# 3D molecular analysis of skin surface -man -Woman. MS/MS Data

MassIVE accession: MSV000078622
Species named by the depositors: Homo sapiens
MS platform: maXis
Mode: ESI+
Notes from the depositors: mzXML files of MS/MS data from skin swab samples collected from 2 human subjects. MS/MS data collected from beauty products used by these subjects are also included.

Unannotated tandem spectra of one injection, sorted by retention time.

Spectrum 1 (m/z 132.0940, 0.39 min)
103.051=100 | 110.972=78 | 112.025=78 | 113.017=68 | 113.058=80 | 128.981=70 | 130.050=84 | 130.154=100.

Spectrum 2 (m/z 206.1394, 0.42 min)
100.076=47 | 103.052=83 | 109.918=81 | 113.965=88 | 118.939=59 | 119.909=60 | 120.074=88 | 128.076=91 | 128.978=97 | 144.061=62 | 158.128=59 | 160.069=81 | 170.013=81 | 179.976=84 | 184.028=74 | 186.072=79 | 186.958=64 | 186.988=53 | 187.072=100 | 188.127=69 | 204.141=74.

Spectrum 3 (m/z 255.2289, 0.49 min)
114.840=19 | 143.992=23 | 166.015=19 | 185.909=28 | 188.050=28 | 193.111=41 | 195.114=23 | 197.083=29 | 211.997=23 | 215.243=7 | 216.009=8 | 217.005=20 | 217.233=16 | 219.209=26 | 227.975=31 | 232.092=20 | 235.060=22 | 236.062=16 | 240.998=20 | 253.109=100.

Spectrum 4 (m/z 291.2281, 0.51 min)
97.866=16 | 102.088=18 | 121.086=34 | 128.103=22 | 132.100=28 | 135.102=16 | 144.100=26 | 149.005=19 | 160.131=100 | 160.155=9 | 161.126=10 | 168.021=12 | 174.062=18 | 181.046=24 | 226.161=18 | 228.971=21 | 229.031=19 | 230.174=5 | 242.896=11 | 248.056=21 | 253.188=24 | 266.123=20 | 270.996=20 | 272.153=19 | 273.214=37 | 282.911=6 | 289.131=19 | 289.215=25.

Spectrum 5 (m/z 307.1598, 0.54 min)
95.117=10 | 102.052=43 | 124.098=22 | 127.116=19 | 129.076=20 | 132.099=40 | 147.072=47 | 151.971=28 | 155.117=22 | 173.128=18 | 175.067=100 | 175.153=8 | 219.134=35 | 226.949=21 | 229.109=19 | 238.017=16 | 241.072=22 | 247.167=19 | 259.144=18 | 269.128=10 | 270.143=23 | 277.074=16 | 288.160=16 | 305.083=19 | 305.159=24.

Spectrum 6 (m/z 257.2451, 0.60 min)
93.062=42 | 95.079=41 | 125.020=35 | 148.035=100 | 177.956=41 | 186.102=48 | 186.221=5 | 187.162=49 | 187.917=37 | 217.956=27 | 220.203=36 | 231.956=30 | 238.060=42 | 255.219=51 | 257.242=24.

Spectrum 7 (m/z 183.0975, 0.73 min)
97.023=26 | 101.944=4 | 105.066=28 | 123.035=27 | 125.979=27 | 135.063=24 | 137.059=20 | 141.955=54 | 142.937=33 | 142.953=30 | 152.956=28 | 155.063=22 | 155.100=29 | 156.133=20 | 160.039=10 | 165.000=25 | 165.042=31 | 166.022=22 | 181.065=24 | 183.097=100.

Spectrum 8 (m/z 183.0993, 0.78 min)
95.964=11 | 97.962=15 | 98.956=17 | 101.057=15 | 109.094=16 | 113.963=19 | 116.918=18 | 125.983=17 | 135.040=19 | 136.084=28 | 136.108=7 | 137.057=17 | 139.082=19 | 141.955=17 | 143.067=15 | 143.966=15 | 145.098=12 | 145.945=15 | 153.040=22 | 155.058=22 | 160.972=12 | 162.929=15 | 163.939=17 | 165.088=14 | 167.065=13 | 170.951=12 | 181.071=17 | 183.097=100.

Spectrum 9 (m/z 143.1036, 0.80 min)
103.018=39 | 107.084=34 | 125.089=44 | 127.076=15 | 143.103=100.

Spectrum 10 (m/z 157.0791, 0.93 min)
96.075=49 | 113.963=47 | 141.089=36 | 157.077=100.

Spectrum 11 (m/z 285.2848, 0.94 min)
107.085=47 | 167.140=55 | 169.915=66 | 171.926=45 | 211.097=46 | 215.200=46 | 223.068=37 | 225.118=51 | 225.222=59 | 227.795=47 | 241.131=53 | 243.225=100 | 247.020=46 | 247.248=45 | 265.241=34 | 270.145=48 | 283.155=45.

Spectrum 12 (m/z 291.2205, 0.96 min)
98.087=56 | 114.029=40 | 116.102=46 | 133.065=56 | 136.078=58 | 139.035=44 | 141.008=22 | 142.118=56 | 160.129=95 | 161.057=41 | 161.138=55 | 173.131=42 | 179.070=56 | 199.063=22 | 213.077=50 | 253.077=53 | 257.146=62 | 261.012=23 | 269.027=41 | 273.212=62 | 275.228=46 | 289.204=100.

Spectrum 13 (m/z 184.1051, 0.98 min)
97.964=84 | 141.958=73 | 142.045=27 | 144.984=75 | 162.046=73 | 163.937=100 | 167.065=78 | 176.980=55.

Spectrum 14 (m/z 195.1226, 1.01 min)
98.972=53 | 125.107=45 | 132.000=41 | 136.071=100 | 137.073=19 | 159.078=40 | 174.992=45 | 176.925=52 | 193.164=32.

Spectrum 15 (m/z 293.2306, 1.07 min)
97.100=15 | 107.984=11 | 111.002=17 | 132.103=17 | 158.113=29 | 160.132=100 | 160.202=32 | 162.107=9 | 175.098=5 | 181.778=10 | 193.056=26 | 204.002=22 | 211.051=9 | 273.218=19 | 274.216=20 | 275.189=7 | 291.222=18.

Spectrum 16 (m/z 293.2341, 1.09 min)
96.990=24 | 102.088=26 | 119.049=24 | 123.043=21 | 139.037=21 | 141.037=20 | 160.130=100 | 170.132=5 | 175.132=17 | 175.989=38 | 182.086=33 | 183.096=18 | 208.072=21 | 212.978=27 | 223.886=19 | 233.024=24 | 252.903=20 | 258.008=21 | 273.218=28 | 291.141=14.

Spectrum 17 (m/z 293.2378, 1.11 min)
114.084=15 | 122.973=11 | 139.035=34 | 140.105=17 | 142.119=18 | 149.034=19 | 158.106=12 | 160.130=100 | 161.128=27 | 166.053=15 | 170.816=19 | 183.106=12 | 187.988=13 | 194.161=16 | 204.019=14 | 205.018=13 | 244.969=14 | 245.041=13 | 291.138=10 | 291.226=10 | 293.241=26.

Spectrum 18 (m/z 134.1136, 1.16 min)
105.009=22 | 134.115=100.

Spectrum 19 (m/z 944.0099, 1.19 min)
142.055=9 | 183.095=100 | 291.134=56 | 447.249=53 | 527.975=53 | 582.937=68 | 629.985=91 | 648.034=100 | 685.054=63 | 689.071=33 | 697.927=77 | 721.690=37 | 783.945=35 | 787.956=67 | 790.114=39 | 804.826=95 | 817.096=37 | 817.448=32 | 820.336=30 | 822.811=74 | 826.829=44 | 851.154=28 | 858.992=63 | 902.707=72 | 913.881=28 | 927.703=49 | 941.269=42.

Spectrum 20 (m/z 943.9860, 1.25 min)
220.076=20 | 320.883=27 | 427.127=45 | 569.812=26 | 610.911=30 | 662.885=33 | 667.458=30 | 674.655=28 | 701.738=21 | 736.828=15 | 770.932=18 | 775.392=14 | 775.453=17 | 792.873=25 | 813.475=31 | 826.285=37 | 833.830=35 | 833.899=15 | 837.477=51 | 846.028=43 | 846.844=20 | 864.278=36 | 883.946=43 | 920.944=35 | 943.989=100.

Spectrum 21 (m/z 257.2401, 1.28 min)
104.024=95 | 106.025=83 | 133.083=37 | 135.111=70 | 137.127=87 | 139.112=67 | 164.153=63 | 181.156=72 | 195.099=80 | 196.176=47 | 199.041=63 | 209.003=80 | 212.015=68 | 239.062=87 | 240.026=100 | 240.153=68.

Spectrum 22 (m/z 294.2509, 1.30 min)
105.854=27 | 140.032=38 | 141.108=32 | 158.111=16 | 159.910=38 | 160.130=100 | 162.995=39 | 165.052=39 | 208.066=32 | 235.134=40 | 237.115=31 | 275.139=27 | 277.120=26.

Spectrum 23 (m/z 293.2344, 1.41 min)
78.945=10 | 123.038=26 | 131.082=10 | 136.017=11 | 138.946=11 | 139.032=35 | 140.926=9 | 142.977=12 | 147.043=12 | 160.130=100 | 161.135=11 | 164.041=13 | 165.046=11 | 167.106=8 | 175.983=10 | 181.038=8 | 201.042=8 | 208.066=16 | 230.947=11 | 231.168=10 | 232.851=11 | 233.075=13 | 235.143=12 | 245.100=11 | 247.116=10 | 249.079=15 | 273.211=15 | 274.223=11.

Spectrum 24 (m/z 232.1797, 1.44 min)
121.104=53 | 132.004=91 | 141.086=68 | 144.081=35 | 147.046=76 | 161.953=59 | 174.990=42 | 186.183=59 | 187.129=86 | 190.202=17 | 191.973=41 | 196.118=59 | 212.000=47 | 212.226=100.

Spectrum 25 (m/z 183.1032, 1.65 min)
75.051=39 | 95.968=43 | 101.980=32 | 110.887=29 | 125.049=17 | 141.954=100 | 167.117=34 | 175.873=38 | 181.081=24.

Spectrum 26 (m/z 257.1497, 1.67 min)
103.070=17 | 111.079=100 | 116.955=40 | 129.064=55 | 130.050=34 | 139.110=43 | 147.072=56 | 157.986=30 | 163.069=34 | 163.967=53 | 175.097=31 | 177.110=36 | 191.114=66 | 195.065=50 | 196.112=38 | 197.038=42 | 221.149=38 | 239.142=40 | 240.143=48 | 255.127=22.

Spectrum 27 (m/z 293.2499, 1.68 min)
87.866=39 | 110.129=45 | 120.074=35 | 123.041=47 | 139.037=55 | 142.119=53 | 160.131=100 | 161.052=52 | 161.136=33 | 166.089=54 | 186.906=53 | 187.941=35 | 189.122=17 | 210.083=51 | 222.011=45 | 251.099=67 | 273.207=74 | 276.120=90 | 276.723=16 | 291.029=32 | 291.082=51 | 291.147=42 | 291.226=41.

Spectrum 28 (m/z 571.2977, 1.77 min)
169.059=12 | 193.880=24 | 210.990=16 | 259.071=17 | 279.132=13 | 297.139=100 | 297.177=11 | 297.978=16 | 298.144=37 | 299.144=9 | 304.770=7 | 307.082=12 | 357.194=13 | 365.140=20 | 370.705=14 | 393.431=17 | 412.154=13 | 413.274=10 | 418.961=12 | 432.945=16 | 456.015=12 | 462.836=11 | 469.155=16 | 479.065=13 | 483.054=15 | 511.655=15 | 526.521=20 | 571.300=9.

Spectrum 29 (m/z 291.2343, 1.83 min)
108.108=17 | 116.018=21 | 119.104=11 | 123.038=18 | 124.003=15 | 127.094=15 | 133.063=14 | 137.059=16 | 139.035=13 | 140.109=14 | 141.096=14 | 142.076=12 | 142.122=18 | 143.127=11 | 146.063=11 | 160.127=100 | 160.157=14 | 161.057=19 | 161.133=14 | 165.953=14 | 201.011=16 | 207.060=14 | 221.084=18 | 273.083=15 | 273.206=34 | 276.120=16 | 289.122=18 | 289.205=13.

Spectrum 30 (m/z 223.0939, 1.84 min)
112.977=31 | 113.954=6 | 141.958=23 | 159.015=32 | 165.853=25 | 171.125=35 | 173.112=31 | 179.062=26 | 179.086=26 | 182.957=21 | 185.025=8 | 193.064=33 | 194.069=26 | 195.072=26 | 203.933=25 | 204.030=13 | 205.054=27 | 205.086=25 | 207.054=25 | 223.094=100.

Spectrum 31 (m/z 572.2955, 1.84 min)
108.977=12 | 152.025=15 | 166.084=15 | 279.121=13 | 280.114=15 | 297.140=100 | 297.752=7 | 298.143=11 | 299.130=12 | 300.208=7 | 320.929=5 | 340.087=9 | 483.159=8 | 486.941=6 | 531.084=7 | 554.014=8 | 569.085=9 | 572.294=9.

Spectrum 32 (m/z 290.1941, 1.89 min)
98.094=38 | 111.042=27 | 119.043=34 | 122.906=26 | 123.038=34 | 125.049=28 | 132.077=12 | 139.035=100 | 140.105=26 | 141.162=14 | 143.048=30 | 153.052=23 | 158.111=29 | 160.131=30 | 164.794=21 | 170.042=30 | 179.062=8 | 199.060=24 | 219.174=24 | 231.162=21 | 236.769=31 | 240.113=19 | 251.068=33 | 258.031=30 | 262.032=20 | 268.062=40 | 273.222=44 | 274.130=12.

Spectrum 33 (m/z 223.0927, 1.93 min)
114.994=34 | 137.962=31 | 139.016=9 | 141.954=36 | 158.018=28 | 160.956=31 | 164.968=32 | 169.013=26 | 181.073=10 | 193.050=36 | 193.069=9 | 221.078=26 | 223.091=100.

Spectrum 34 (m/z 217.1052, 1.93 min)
101.938=52 | 108.890=13 | 144.077=100 | 183.104=93 | 199.004=47 | 215.243=44.

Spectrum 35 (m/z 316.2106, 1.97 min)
107.041=68 | 125.965=52 | 142.014=67 | 142.974=60 | 150.061=56 | 159.063=59 | 160.109=24 | 194.055=71 | 197.069=89 | 199.184=33 | 221.078=86 | 228.959=86 | 241.017=51 | 242.127=100 | 251.099=65 | 253.068=43 | 257.181=44 | 263.090=56 | 264.072=57 | 279.244=79 | 308.859=51 | 314.212=76.

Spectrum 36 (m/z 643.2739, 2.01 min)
151.045=27 | 236.022=27 | 241.082=25 | 247.173=28 | 264.952=28 | 280.110=22 | 297.003=22 | 297.137=100 | 298.140=22 | 327.166=20 | 331.065=25 | 333.281=23 | 344.990=32 | 351.198=32 | 430.919=24 | 449.283=27 | 450.663=25 | 506.177=22 | 511.947=25 | 515.014=23 | 560.026=24 | 596.778=24 | 607.099=21 | 618.929=31 | 636.590=35 | 636.640=25 | 640.341=26 | 641.187=40.

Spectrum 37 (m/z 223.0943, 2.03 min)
107.050=93 | 109.966=91 | 161.047=82 | 164.018=80 | 177.007=100.

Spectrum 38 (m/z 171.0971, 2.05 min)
92.977=39 | 111.007=52 | 125.089=45 | 132.000=42 | 142.052=40 | 150.017=41 | 153.979=29 | 169.046=47 | 171.098=100.

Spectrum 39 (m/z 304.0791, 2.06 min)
122.034=38 | 137.055=100 | 151.074=29 | 154.071=24 | 155.894=28 | 167.063=24 | 175.021=22 | 188.064=29 | 188.796=19 | 195.079=23 | 199.181=26 | 201.118=27 | 209.064=19 | 210.901=19 | 214.992=20 | 216.931=18 | 259.061=31 | 260.855=23 | 268.042=19 | 268.074=31 | 273.103=34 | 281.090=31 | 286.097=21 | 286.167=22 | 287.128=21 | 290.076=32 | 302.139=22 | 302.195=19.

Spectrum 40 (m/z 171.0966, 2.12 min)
81.112=12 | 97.060=16 | 123.112=18 | 124.960=15 | 126.086=17 | 126.957=6 | 131.995=15 | 132.011=15 | 134.977=14 | 140.058=17 | 141.056=13 | 145.962=22 | 151.104=12 | 152.047=17 | 153.020=5 | 153.050=15 | 153.084=14 | 154.961=12 | 155.068=11 | 169.051=45 | 171.096=100.

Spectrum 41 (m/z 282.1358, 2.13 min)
117.062=77 | 141.981=86 | 164.202=60 | 164.988=65 | 184.014=95 | 185.042=65 | 185.088=46 | 189.097=65 | 197.083=46 | 200.061=65 | 209.072=100 | 219.079=49 | 220.064=49 | 221.075=51 | 225.106=81 | 239.931=67 | 240.017=91 | 244.219=65 | 245.184=75 | 253.084=51 | 265.254=65 | 269.948=67 | 282.138=56.

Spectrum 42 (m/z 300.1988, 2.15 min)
109.023=26 | 109.062=19 | 122.032=17 | 125.022=24 | 130.052=23 | 133.033=19 | 137.055=100 | 142.064=26 | 167.003=20 | 169.046=20 | 219.064=27 | 222.221=20 | 242.149=18 | 253.093=18 | 256.055=18 | 257.243=18 | 259.003=16 | 259.062=22 | 264.079=19 | 264.121=20 | 268.074=30 | 273.106=19 | 276.961=19 | 277.070=31 | 283.171=40 | 284.171=17 | 285.155=28 | 300.198=18.

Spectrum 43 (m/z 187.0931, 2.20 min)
103.046=38 | 110.033=56 | 113.957=40 | 116.946=27 | 123.074=47 | 129.024=54 | 140.044=41 | 143.966=57 | 145.105=33 | 150.974=42 | 151.104=56 | 153.051=100 | 154.093=39 | 155.031=39 | 155.063=51 | 155.105=44 | 169.091=55 | 170.057=43 | 171.008=31 | 185.079=47.

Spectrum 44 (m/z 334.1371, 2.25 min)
131.046=39 | 137.055=100 | 138.058=29 | 140.919=39 | 149.061=35 | 153.067=39 | 165.992=37 | 167.071=40 | 180.998=27 | 188.061=24 | 197.083=32 | 205.092=32 | 233.170=38 | 252.976=35 | 253.115=39 | 259.068=51 | 266.032=41 | 267.056=40 | 275.126=25 | 277.210=18 | 284.101=28 | 305.685=16 | 315.123=33 | 332.105=30.

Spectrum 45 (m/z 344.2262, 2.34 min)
100.967=46 | 110.037=48 | 114.008=51 | 125.056=40 | 141.098=40 | 154.061=40 | 169.054=48 | 181.057=37 | 185.079=40 | 190.062=37 | 202.079=54 | 211.070=92 | 214.115=52 | 221.051=38 | 229.136=65 | 239.142=41 | 247.132=38 | 255.025=44 | 268.072=49 | 274.120=54 | 283.159=43 | 284.215=54 | 287.148=50 | 296.048=41 | 305.024=40 | 325.168=39 | 327.197=100 | 342.195=49.

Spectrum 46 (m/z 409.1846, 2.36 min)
201.087=25 | 229.109=25 | 239.090=43 | 258.149=17 | 264.137=24 | 278.161=20 | 286.949=22 | 294.120=29 | 314.036=40 | 321.100=31 | 321.207=24 | 329.178=29 | 329.210=38 | 349.020=36 | 352.979=23 | 368.219=36 | 371.173=17 | 373.073=33 | 373.208=28 | 407.182=23 | 409.179=100.

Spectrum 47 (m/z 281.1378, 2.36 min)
92.902=19 | 127.071=30 | 153.057=38 | 180.051=21 | 187.088=30 | 192.976=24 | 209.093=20 | 210.996=28 | 213.080=34 | 219.135=30 | 221.078=27 | 221.768=17 | 223.136=30 | 227.126=30 | 238.143=31 | 242.050=15 | 242.977=32 | 245.122=23 | 245.190=29 | 252.935=23 | 263.190=18 | 263.229=23 | 265.134=35 | 265.241=26 | 265.264=22 | 279.095=22 | 279.155=35 | 281.135=100.

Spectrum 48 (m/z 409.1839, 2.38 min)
81.051=27 | 133.072=31 | 178.208=26 | 190.037=22 | 218.111=15 | 243.138=36 | 244.938=18 | 258.885=27 | 261.157=17 | 313.074=26 | 315.127=18 | 323.208=26 | 333.013=26 | 335.993=12 | 369.228=16 | 379.334=16 | 405.182=9 | 406.028=15 | 409.181=100.

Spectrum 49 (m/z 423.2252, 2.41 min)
132.094=26 | 134.075=29 | 150.083=20 | 205.083=27 | 209.075=23 | 211.983=27 | 218.012=22 | 219.065=41 | 237.106=29 | 249.112=31 | 267.150=23 | 276.071=24 | 291.076=24 | 295.196=8 | 309.132=32 | 327.206=30 | 339.182=29 | 358.158=31 | 366.240=21 | 385.116=19 | 392.130=19 | 395.764=32 | 399.240=23 | 400.732=24 | 407.196=19 | 408.220=24 | 419.141=19 | 423.220=100.

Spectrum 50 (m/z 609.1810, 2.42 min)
110.071=82 | 147.082=93 | 186.004=57 | 197.030=100 | 225.109=48 | 247.098=49 | 287.161=67 | 303.074=56 | 307.057=69 | 313.057=64 | 323.222=48 | 331.174=52 | 343.181=66 | 354.121=87 | 393.147=57 | 401.242=74 | 426.145=49 | 445.163=54 | 445.445=64 | 455.102=87 | 495.228=56 | 506.304=74 | 510.202=70 | 535.289=59 | 571.205=87 | 574.058=64 | 584.129=82 | 598.136=69.

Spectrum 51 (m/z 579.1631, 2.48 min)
152.145=67 | 251.125=53 | 265.108=43 | 275.057=100 | 283.048=67 | 283.114=84 | 323.115=45 | 323.152=75 | 335.209=43 | 379.051=45 | 386.120=62 | 396.960=54 | 448.743=45 | 479.535=53 | 488.159=61 | 491.166=51 | 493.078=49 | 518.914=61 | 533.177=58 | 540.226=45 | 548.188=61 | 556.950=43 | 561.152=50 | 561.373=45 | 565.152=50 | 573.309=43 | 577.342=45 | 579.167=59.
